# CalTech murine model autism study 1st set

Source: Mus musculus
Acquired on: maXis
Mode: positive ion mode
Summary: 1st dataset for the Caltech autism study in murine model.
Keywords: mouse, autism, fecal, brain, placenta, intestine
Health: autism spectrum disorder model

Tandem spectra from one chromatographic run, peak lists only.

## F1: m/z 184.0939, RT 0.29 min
82.9457 (4) 97.9703 (5) 125.0196 (34) 141.9582 (5) 143.0307 (21) 166.0475 (4) 184.0954 (100)

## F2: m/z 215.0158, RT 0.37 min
85.0288 (2) 100.9918 (2) 101.9767 (2) 113.0121 (3) 131.9703 (3) 137.0413 (2) 142.0261 (4) 151.9116 (2) 170.0269 (2) 170.1152 (2) 175.0264 (2) 188.0233 (2) 192.9914 (3) 215.0156 (100)

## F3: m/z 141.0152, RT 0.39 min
80.0215 (5) 95.0582 (3) 113.9537 (5) 131.9736 (3) 136.9569 (6) 141.0139 (100)

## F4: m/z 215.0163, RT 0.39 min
115.0364 (5) 128.0715 (8) 137.0441 (4) 146.9945 (7) 170.1199 (4) 171.9033 (3) 174.9914 (5) 182.9858 (6) 183.0153 (4) 193.0009 (3) 199.0798 (4) 211.0092 (3) 213.0037 (3) 215.0148 (100)

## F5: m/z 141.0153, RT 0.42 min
101.0066 (7) 113.9431 (7) 115.0170 (12) 115.9773 (7) 118.9379 (8) 141.0149 (100)

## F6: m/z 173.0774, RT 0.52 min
79.0213 (5) 84.9602 (6) 84.9915 (4) 120.0050 (5) 132.1039 (15) 132.9296 (4) 143.9967 (11) 144.9966 (4) 149.9334 (6) 150.0155 (7) 152.1902 (5) 153.9811 (6) 162.0133 (5) 173.0789 (100)

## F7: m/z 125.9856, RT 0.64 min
79.0024 (11) 84.9585 (100) 99.0047 (6) 102.9663 (5) 116.9693 (5)

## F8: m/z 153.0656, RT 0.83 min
79.0220 (14) 112.0058 (5) 136.0470 (16) 153.0667 (100)

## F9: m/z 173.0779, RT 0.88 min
84.9592 (18) 100.9902 (7) 102.9682 (7) 103.0512 (7) 109.0982 (7) 120.9769 (17) 125.9871 (5) 126.0551 (9) 139.0162 (6) 149.9419 (7) 150.0123 (12) 153.9782 (10) 162.0075 (13) 173.0785 (100)

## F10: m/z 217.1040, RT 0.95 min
85.0267 (4) 128.0738 (8) 137.0465 (2) 143.9939 (3) 146.9940 (3) 166.0023 (3) 170.1177 (4) 171.1207 (3) 179.9310 (3) 181.1188 (3) 195.0255 (2) 198.9549 (3) 215.0825 (2) 217.1049 (100)

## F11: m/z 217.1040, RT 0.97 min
125.9792 (4) 126.0521 (6) 128.0705 (19) 128.9498 (5) 138.9173 (6) 146.9903 (6) 150.9715 (5) 155.0740 (5) 159.0656 (4) 183.0110 (4) 193.0067 (6) 198.9606 (5) 201.1457 (5) 217.1024 (100)

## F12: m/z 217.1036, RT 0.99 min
97.0319 (6) 128.0658 (16) 133.0545 (6) 146.9890 (7) 165.0046 (4) 170.1151 (7) 174.9871 (4) 175.0998 (4) 177.0093 (5) 189.0084 (6) 200.9258 (4) 217.1051 (100)

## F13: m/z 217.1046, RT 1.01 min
128.0674 (15) 129.0729 (6) 130.9995 (5) 152.9542 (3) 171.9668 (3) 173.0865 (9) 174.9882 (13) 176.1079 (4) 180.0183 (4) 183.0145 (6) 197.9488 (4) 214.9939 (6) 217.1053 (100)

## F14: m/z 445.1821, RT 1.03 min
137.0433 (100) 160.0752 (48) 161.0688 (15) 164.9272 (13) 174.9777 (9) 177.1016 (9) 193.0045 (13) 224.9426 (16) 269.0875 (20) 274.9112 (8) 304.0769 (9) 337.3813 (13) 371.0516 (10) 425.7589 (8)

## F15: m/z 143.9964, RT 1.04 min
83.0202 (8) 84.9598 (100) 103.0386 (12) 121.0045 (11) 125.9894 (37) 143.9959 (5)

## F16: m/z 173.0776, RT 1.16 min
84.9584 (11) 102.9704 (7) 115.0057 (7) 125.9863 (16) 127.1645 (9) 132.0018 (7) 141.9713 (4) 143.9973 (16) 149.9417 (5) 150.0150 (5) 155.0621 (6) 162.0092 (27) 168.9524 (6) 173.0763 (100)

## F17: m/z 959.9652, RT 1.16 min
291.0942 (11) 384.4738 (12) 523.9984 (9) 648.2357 (10) 662.8448 (11) 664.8019 (11) 703.8359 (10) 714.4722 (12) 751.1376 (10) 770.7191 (9) 956.1769 (11) 957.9189 (11) 957.9778 (31) 959.9585 (100)

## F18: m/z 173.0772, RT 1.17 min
84.9593 (20) 87.0435 (5) 121.0059 (6) 125.9812 (11) 126.0121 (5) 126.0977 (5) 131.0567 (5) 143.9955 (25) 150.0118 (7) 156.0710 (8) 162.0089 (5) 164.9543 (5) 166.9907 (7) 173.0789 (100)

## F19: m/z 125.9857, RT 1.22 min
84.9599 (100) 88.9508 (7) 102.9687 (14) 107.9628 (4) 115.0256 (8)

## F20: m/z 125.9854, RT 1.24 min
84.9594 (100) 99.0046 (12) 102.9702 (21) 123.0116 (8)

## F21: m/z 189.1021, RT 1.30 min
102.9718 (7) 116.9878 (5) 125.9865 (11) 131.9702 (7) 142.9668 (8) 143.9976 (18) 159.9723 (8) 161.0476 (6) 162.0051 (16) 162.0890 (13) 173.0685 (7) 174.0795 (9) 177.9799 (6) 189.1035 (100)

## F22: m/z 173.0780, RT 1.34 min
84.9588 (14) 125.9848 (19) 130.9660 (8) 143.9666 (6) 143.9971 (14) 155.9752 (5) 162.0070 (20) 173.0754 (100)

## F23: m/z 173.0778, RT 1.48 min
84.9568 (22) 102.9171 (3) 120.9704 (5) 122.0221 (4) 125.9881 (5) 130.9652 (7) 143.9993 (11) 148.9716 (5) 149.9434 (4) 150.0075 (4) 150.9670 (5) 173.0786 (100)

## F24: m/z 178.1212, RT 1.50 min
74.9322 (9) 86.9539 (14) 101.0024 (28) 123.0372 (11) 130.9940 (9) 136.0408 (10) 148.9921 (10) 149.0122 (38) 150.9572 (9) 156.0350 (12) 158.9824 (10) 160.0723 (13) 167.0225 (22) 178.1246 (100)

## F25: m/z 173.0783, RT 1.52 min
84.9597 (22) 86.0912 (5) 119.0057 (8) 120.9932 (10) 125.9910 (11) 143.9967 (26) 144.9584 (7) 147.0521 (6) 149.9423 (8) 150.0147 (13) 154.9612 (11) 162.0059 (6) 167.0094 (16) 173.0778 (100)

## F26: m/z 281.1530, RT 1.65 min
86.0959 (16) 114.1017 (9) 126.0893 (7) 128.1089 (11) 150.0731 (9) 151.0586 (7) 158.0890 (11) 173.1294 (100) 174.1330 (14) 175.1161 (12) 201.1234 (37) 211.1181 (11) 246.1549 (33) 281.1561 (16)

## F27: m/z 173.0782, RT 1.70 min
85.0336 (6) 87.0424 (7) 122.1248 (3) 130.9844 (6) 131.9279 (6) 132.0034 (5) 142.0273 (8) 144.0038 (7) 145.0937 (5) 151.9087 (7) 162.0079 (4) 167.9545 (3) 173.0784 (100)

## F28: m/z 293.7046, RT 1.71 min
86.0963 (40) 153.0621 (9) 157.1292 (8) 165.1009 (8) 175.0850 (9) 175.1173 (17) 176.1268 (11) 213.1623 (11) 234.9794 (8) 249.0668 (9) 258.1849 (8) 263.0455 (9) 292.0710 (8) 293.7035 (100)

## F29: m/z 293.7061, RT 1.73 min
86.0970 (22) 92.9999 (16) 132.1039 (7) 140.9184 (7) 147.1136 (8) 169.0632 (9) 175.1215 (10) 182.0862 (7) 219.9128 (9) 253.1546 (8) 255.1350 (11) 286.1903 (8) 289.6821 (10) 293.7053 (100)

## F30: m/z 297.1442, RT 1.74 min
130.0873 (7) 138.0682 (7) 174.1109 (7) 186.1286 (6) 192.1042 (12) 193.1085 (7) 195.1304 (7) 198.9955 (6) 210.1077 (11) 218.0198 (7) 255.1360 (15) 278.1446 (9) 288.9000 (5) 297.1445 (100)

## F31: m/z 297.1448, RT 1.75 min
126.0950 (7) 128.1051 (7) 185.1295 (7) 190.9803 (7) 192.1044 (20) 196.9894 (8) 210.1135 (19) 211.1514 (8) 250.9406 (9) 255.1451 (9) 269.2353 (8) 275.2504 (7) 279.1320 (11) 297.1438 (100)

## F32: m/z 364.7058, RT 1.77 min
86.0934 (52) 132.0850 (32) 146.0619 (23) 158.0926 (21) 175.1201 (22) 183.1477 (21) 188.0729 (68) 229.1005 (33) 258.1156 (31) 308.1626 (44) 329.1514 (25) 349.1392 (100) 350.1407 (28) 363.1702 (23)

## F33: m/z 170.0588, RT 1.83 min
90.0548 (11) 130.0059 (10) 135.0300 (13) 141.0773 (6) 143.9962 (12) 148.0133 (8) 150.9516 (10) 163.9890 (9) 170.0608 (100)

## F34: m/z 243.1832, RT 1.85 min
81.0701 (4) 102.0902 (30) 103.0956 (16) 123.1154 (17) 126.0511 (4) 137.0454 (6) 149.0575 (3) 159.9669 (3) 175.0071 (4) 195.9579 (4) 198.1131 (3) 206.0297 (3) 210.1123 (10) 243.1823 (100)

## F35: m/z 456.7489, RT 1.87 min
86.0960 (9) 157.0963 (13) 158.0917 (2) 175.1192 (2) 181.0954 (2) 183.1482 (2) 185.0915 (12) 298.1774 (10) 308.1648 (4) 364.7094 (5) 365.2062 (2) 413.2311 (2) 417.2172 (2) 456.7495 (100)

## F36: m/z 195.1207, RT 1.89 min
89.0431 (11) 117.1167 (11) 119.0381 (11) 130.0629 (11) 130.9999 (11) 133.0830 (18) 134.1013 (18) 149.0107 (11) 149.0943 (11) 154.9384 (11) 167.1228 (11) 170.9642 (10) 179.0702 (24) 195.1218 (100)

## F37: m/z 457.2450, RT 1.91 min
86.0952 (11) 157.0957 (11) 171.1096 (3) 175.1200 (3) 181.1003 (2) 185.0918 (15) 232.1395 (8) 298.1738 (9) 299.1843 (3) 308.1617 (2) 364.7032 (3) 365.2000 (6) 365.6949 (3) 457.2439 (100)

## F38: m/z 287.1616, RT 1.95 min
120.0784 (58) 162.1140 (12) 163.0161 (11) 166.0850 (100) 186.9374 (11) 188.1156 (11) 189.1028 (13) 192.1107 (14) 195.1131 (15) 227.2475 (14) 254.1593 (53) 262.7524 (14) 285.1996 (16) 287.1585 (22)

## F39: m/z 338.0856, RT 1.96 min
113.0270 (6) 131.0362 (5) 144.0403 (3) 151.1252 (4) 159.0282 (5) 162.0541 (100) 163.0558 (14) 184.9874 (3) 332.1975 (3) 338.0848 (68)

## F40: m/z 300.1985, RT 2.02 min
81.0671 (8) 130.0635 (8) 143.0939 (13) 157.1335 (12) 185.1331 (10) 193.1372 (33) 202.1074 (13) 206.1470 (8) 216.1250 (11) 227.1430 (6) 245.1478 (7) 250.1514 (22) 280.1286 (7) 300.2006 (100)

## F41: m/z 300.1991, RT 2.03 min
102.0897 (3) 123.1133 (3) 124.1184 (2) 140.1400 (2) 143.0943 (6) 145.0481 (2) 185.0740 (4) 185.1275 (5) 193.1378 (14) 216.1204 (10) 230.1418 (4) 250.1623 (4) 284.1061 (3) 300.1997 (100)

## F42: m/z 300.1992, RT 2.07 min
102.0917 (12) 103.0926 (6) 115.0304 (6) 123.1191 (13) 145.0490 (7) 159.0647 (11) 182.0826 (7) 193.1385 (79) 202.1050 (15) 203.1087 (11) 216.1288 (12) 255.0998 (8) 298.1512 (6) 300.1976 (100)

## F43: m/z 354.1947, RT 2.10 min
112.0888 (20) 120.0802 (100) 151.1213 (21) 209.1380 (17) 210.1274 (37) 217.1320 (18) 233.7854 (13) 237.1298 (24) 254.1370 (21) 286.1562 (13) 305.1525 (13) 321.6701 (30) 322.1896 (26) 348.1967 (28)

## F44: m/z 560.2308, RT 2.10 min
101.0688 (9) 129.1031 (8) 209.0904 (4) 391.2027 (4) 443.1429 (4) 453.4762 (4) 469.9645 (4) 472.2222 (4) 482.1927 (4) 516.4678 (4) 526.5546 (4) 528.4531 (4) 554.5549 (4) 560.2325 (100)

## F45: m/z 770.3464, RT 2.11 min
151.0852 (10) 169.0586 (18) 171.0759 (18) 175.1069 (53) 283.0880 (11) 340.0525 (13) 449.5074 (12) 487.2171 (16) 560.9476 (13) 629.9106 (14) 646.2817 (14) 688.9632 (12) 762.3499 (11) 770.3490 (100)

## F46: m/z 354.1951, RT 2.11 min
120.0722 (99) 121.0832 (41) 151.1163 (47) 155.0798 (61) 162.1123 (56) 210.1276 (100) 238.0536 (47) 238.1797 (46) 254.1449 (44) 308.0750 (56) 316.1002 (46) 321.6654 (47) 348.1958 (97) 354.1936 (43)

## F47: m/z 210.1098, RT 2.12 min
83.9738 (6) 130.9922 (9) 135.0601 (9) 135.0809 (8) 136.9737 (6) 149.0116 (7) 149.0581 (7) 149.0909 (8) 164.0850 (6) 167.0518 (8) 169.0266 (8) 170.0104 (7) 175.0920 (7) 210.1102 (100)

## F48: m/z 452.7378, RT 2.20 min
178.0934 (8) 195.1109 (8) 252.1347 (10) 263.1380 (100) 264.1418 (14) 274.1603 (7) 321.6629 (7) 350.1661 (9) 361.1881 (12) 370.2006 (15) 370.6981 (9) 408.2413 (14) 428.4912 (6) 452.7390 (59)

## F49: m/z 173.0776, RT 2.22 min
76.0375 (11) 88.0105 (4) 90.9713 (4) 99.0832 (23) 106.0207 (6) 109.0995 (4) 127.9682 (4) 144.0017 (5) 148.9795 (4) 149.9384 (6) 150.0141 (23) 164.9850 (4) 168.0164 (4) 173.0780 (100)

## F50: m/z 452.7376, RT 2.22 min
120.0798 (14) 157.1085 (10) 254.1596 (12) 263.1382 (100) 264.1417 (14) 350.1754 (18) 361.1856 (13) 363.2080 (12) 370.2023 (21) 370.6979 (14) 380.2473 (10) 408.2345 (14) 443.7314 (12) 452.7346 (93)

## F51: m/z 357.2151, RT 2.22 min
81.0713 (10) 123.1153 (16) 143.0954 (48) 145.0445 (12) 159.0656 (19) 202.1054 (30) 216.1193 (49) 232.0828 (11) 250.1559 (43) 251.0935 (9) 288.9887 (9) 355.1116 (9) 355.2421 (10) 357.2176 (100)

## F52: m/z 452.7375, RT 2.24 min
263.1356 (92) 264.1419 (16) 301.1280 (14) 316.1778 (20) 351.1701 (16) 371.2224 (14) 377.1111 (16) 380.2392 (13) 387.2417 (14) 408.2340 (13) 429.8890 (13) 444.2314 (28) 449.7167 (14) 452.7386 (100)

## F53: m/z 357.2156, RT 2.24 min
123.1142 (19) 133.0820 (11) 176.0897 (10) 188.1012 (10) 202.1056 (40) 203.0365 (14) 216.1176 (49) 219.0289 (11) 249.0579 (11) 250.1472 (39) 251.1577 (26) 299.1947 (13) 329.1970 (14) 357.2139 (100)

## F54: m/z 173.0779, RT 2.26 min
84.9610 (5) 88.0791 (7) 99.0202 (5) 130.0546 (4) 131.9315 (8) 136.9487 (5) 143.9917 (4) 150.0142 (27) 152.0090 (4) 155.0675 (4) 159.0402 (5) 161.0481 (9) 167.9503 (4) 173.0791 (100)

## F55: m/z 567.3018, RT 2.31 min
89.0588 (4) 133.0835 (7) 177.1095 (5) 261.1339 (4) 435.2179 (3) 526.4919 (3) 556.3029 (12) 556.8016 (11) 557.3055 (5) 564.2892 (15) 564.7919 (14) 564.8359 (4) 565.3250 (5) 567.2985 (100)

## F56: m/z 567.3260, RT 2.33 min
89.0568 (45) 133.0840 (85) 177.1139 (74) 276.1629 (24) 313.1025 (28) 338.1959 (24) 426.2454 (33) 524.9803 (27) 526.5018 (43) 556.2152 (25) 556.3275 (37) 564.2962 (100) 564.7896 (35) 565.2994 (41)

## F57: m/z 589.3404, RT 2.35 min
89.0581 (46) 133.0844 (50) 177.1085 (62) 195.1273 (23) 221.1365 (40) 239.1446 (28) 240.1531 (35) 316.1744 (19) 503.2982 (25) 578.3330 (39) 578.8224 (87) 586.3106 (100) 586.8093 (46) 587.3043 (43)

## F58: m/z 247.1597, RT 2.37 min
130.9992 (11) 169.1018 (12) 170.1207 (10) 188.9634 (12) 199.0057 (15) 199.0623 (11) 202.1126 (10) 205.1371 (15) 206.1468 (12) 216.1947 (14) 229.1502 (100) 238.0573 (12) 238.1573 (26) 241.0346 (13)

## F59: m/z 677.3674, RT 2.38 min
89.0593 (12) 133.0856 (13) 177.1104 (6) 287.1526 (3) 305.1594 (4) 437.2353 (3) 481.2576 (3) 666.3787 (10) 666.8751 (9) 667.3819 (4) 674.3531 (20) 674.8807 (18) 675.3663 (10) 677.3669 (100)

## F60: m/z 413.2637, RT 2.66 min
142.0860 (45) 144.0323 (4) 144.0621 (6) 254.2113 (100) 255.2152 (13) 310.1774 (4) 354.1499 (3) 411.1973 (3) 413.2658 (89)
